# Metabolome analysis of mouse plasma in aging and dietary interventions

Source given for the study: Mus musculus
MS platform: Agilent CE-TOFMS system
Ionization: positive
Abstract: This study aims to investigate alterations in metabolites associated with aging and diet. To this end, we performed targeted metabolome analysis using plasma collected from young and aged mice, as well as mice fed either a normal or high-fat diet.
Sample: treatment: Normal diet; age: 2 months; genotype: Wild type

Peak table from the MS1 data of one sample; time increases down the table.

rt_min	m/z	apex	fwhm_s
20.47	64.017	3.8e3	110
20.47	84.962	3.0e3	54
20.49	66.926	3.4e3	6
20.52	162.995	4.2e3	8
20.53	153.035	6.4e3	11
20.54	151.095	4.2e3	11
20.56	197.224	2.6e3	8
20.57	135.027	2.6e3	9
20.59	65.963	9.2e3	4
20.59	107.073	3.6e3	19
20.61	66.681	4.2e3	4
20.61	66.804	3.8e3	6
20.61	297.239	2.8e3	11
20.61	83.149	2.7e3	7
20.62	377.330	3.4e3	427
20.62	93.049	3.0e3	13
20.65	66.315	6.9e3	6
20.65	385.291	2.7e3	19
20.66	151.089	4.1e3	5
20.66	68.015	3.8e3	5
20.71	67.162	4.4e3	5
20.72	311.254	4.5e3	7
20.73	116.986	4.2e3	3
20.73	117.010	2.6e3	3
20.76	66.160	1.3e4	11
20.76	153.030	6.6e3	29
20.77	84.962	3.0e3	54
20.78	68.018	3.7e3	7
20.79	151.088	3.7e3	7
20.79	183.211	2.6e3	104
20.81	135.027	2.8e3	6
20.82	66.427	6.0e3	3
20.82	134.997	5.0e3	11
20.82	68.072	2.6e3	5
20.83	66.277	7.4e3	11
20.83	67.021	3.1e3	3
20.83	67.228	2.8e3	9
20.84	97.212	2.6e3	7
20.85	425.213	6.8e3	16
20.86	66.182	1.3e4	12
20.86	66.512	5.2e3	5
20.87	68.023	4.1e3	13
20.87	66.973	3.4e3	5
20.88	66.230	8.3e3	12
20.88	297.245	2.7e3	8
20.91	93.049	2.7e3	9
20.92	55.037	1.1e4	8
20.92	93.052	2.7e3	12
20.94	66.160	1.3e4	12
20.94	65.902	1.0e4	4
20.94	66.559	5.2e3	6
20.94	68.067	2.6e3	11
20.97	151.095	4.0e3	37
20.97	66.992	3.1e3	6
20.97	117.008	2.8e3	5
20.98	116.986	4.2e3	5
21.01	66.578	4.8e3	3
21.01	68.018	4.1e3	9
21.01	68.072	2.9e3	5
21.02	55.037	1.1e4	5
21.03	66.196	1.0e4	5
21.05	151.088	4.0e3	10
21.07	153.035	6.1e3	6
21.09	134.997	5.2e3	6
21.09	162.991	3.8e3	14
21.09	297.239	2.7e3	13
21.11	65.818	1.3e4	4
21.13	425.220	7.0e3	23
21.13	68.018	3.7e3	9
21.14	276.121	4.7e3	8
21.16	97.212	2.7e3	7
21.17	65.761	1.3e4	7
21.17	66.277	7.3e3	5
21.18	55.037	1.1e4	21
21.18	66.024	8.7e3	5
21.24	66.822	3.8e3	5
21.24	107.069	3.8e3	9
21.26	153.031	6.6e3	46
21.27	116.996	5.4e3	23
21.27	297.239	2.7e3	8
21.29	66.253	7.9e3	3
21.31	66.879	3.5e3	7
21.33	67.030	3.2e3	5
21.34	66.620	4.4e3	5
21.37	66.446	5.5e3	7
21.37	68.017	4.0e3	12
21.37	182.033	3.1e3	5
21.38	107.072	3.3e3	7
21.41	66.258	7.8e3	7
21.41	425.213	6.4e3	6
21.41	66.554	5.1e3	6
21.42	65.977	9.0e3	5
21.42	134.997	6.0e3	24
21.46	66.408	6.0e3	9
21.47	385.291	2.9e3	65
21.51	66.160	1.3e4	3
21.51	66.625	4.5e3	7
21.51	107.069	4.1e3	15
21.52	68.068	3.0e3	5
21.53	425.220	6.9e3	6
21.53	311.254	4.8e3	53
21.54	162.991	4.8e3	51
21.54	135.023	3.1e3	12
21.55	87.082	2.6e3	33
21.56	65.968	9.3e3	10
21.56	68.023	4.0e3	6
21.56	93.049	2.9e3	14
21.57	182.033	3.1e3	9
21.59	151.095	3.9e3	11
21.62	64.020	3.7e3	11
21.62	182.038	2.7e3	5
21.63	97.173	3.8e3	13
21.64	66.488	5.3e3	5
21.64	66.992	3.1e3	5
21.65	55.037	1.1e4	11
21.65	125.039	2.8e3	103
21.66	66.371	6.4e3	6
21.71	107.072	4.0e3	61
21.71	457.353	3.1e3	195
21.73	68.997	5.7e3	42
21.73	68.018	4.6e3	14
21.74	66.917	3.4e3	3
21.77	425.213	6.5e3	7
21.81	297.239	2.7e3	3
21.84	67.025	3.3e3	5
21.85	55.037	1.1e4	7
21.86	151.095	4.3e3	24
21.86	297.245	2.6e3	7
21.87	67.266	2.8e3	4
21.88	66.024	9.1e3	4
21.88	182.038	2.9e3	11
21.92	425.220	7.2e3	9
21.92	153.035	6.2e3	7
21.93	165.063	4.4e3	4
21.93	68.021	3.7e3	7
21.93	182.033	3.0e3	7
21.94	55.037	1.1e4	9
21.94	66.248	8.7e3	6
21.94	297.239	2.7e3	17
21.96	425.213	6.7e3	4
21.96	97.171	6.2e3	15
21.96	83.149	3.0e3	29
21.97	182.038	2.7e3	9
21.98	116.996	5.6e3	35
21.98	87.081	2.8e3	25
21.99	134.997	6.3e3	47
22.01	66.160	1.3e4	16
22.03	66.019	9.1e3	5
22.04	64.984	2.8e3	9
22.06	153.030	6.7e3	28
22.06	165.063	4.7e3	111
22.06	66.841	3.6e3	7
22.07	68.021	3.9e3	4
22.11	66.870	3.8e3	9
22.11	66.950	3.3e3	5
22.11	67.238	3.0e3	3
22.14	55.037	1.0e4	11
22.15	151.088	4.2e3	10
22.17	66.596	4.6e3	9
22.21	68.019	4.1e3	9
22.21	66.879	3.5e3	4
22.22	66.253	7.8e3	8
22.22	93.052	2.7e3	27
22.23	116.996	4.9e3	12
22.23	83.149	2.8e3	10
22.24	66.921	3.3e3	5
22.24	87.079	2.7e3	27
22.26	162.995	3.9e3	10
22.27	97.173	4.0e3	5
22.32	66.493	5.5e3	7
22.33	151.089	4.3e3	9
22.34	151.095	4.4e3	41
22.34	67.256	2.9e3	7
22.35	68.021	4.1e3	5
22.36	97.170	4.3e3	11
22.37	297.245	2.6e3	8
22.38	65.836	1.3e4	5
22.39	65.902	1.0e4	5
22.41	69.059	7.0e3	8
22.44	153.035	5.9e3	12
22.44	67.025	3.4e3	9
22.45	97.171	4.2e3	62
22.45	164.984	2.6e3	37
22.51	55.037	1.1e4	41
22.51	66.375	6.3e3	5
22.52	67.021	3.2e3	6
22.53	66.230	8.0e3	9
22.54	66.832	3.6e3	9
22.56	68.022	3.9e3	13
22.56	107.069	3.7e3	7
22.59	425.212	6.8e3	7
22.59	116.996	5.6e3	14
22.59	66.893	3.5e3	5
22.61	153.030	6.9e3	9
22.61	162.991	4.7e3	22
22.62	65.874	1.1e4	5
22.65	297.239	2.7e3	32
22.65	135.027	2.6e3	5
22.67	66.709	4.1e3	5
22.67	67.209	3.0e3	4
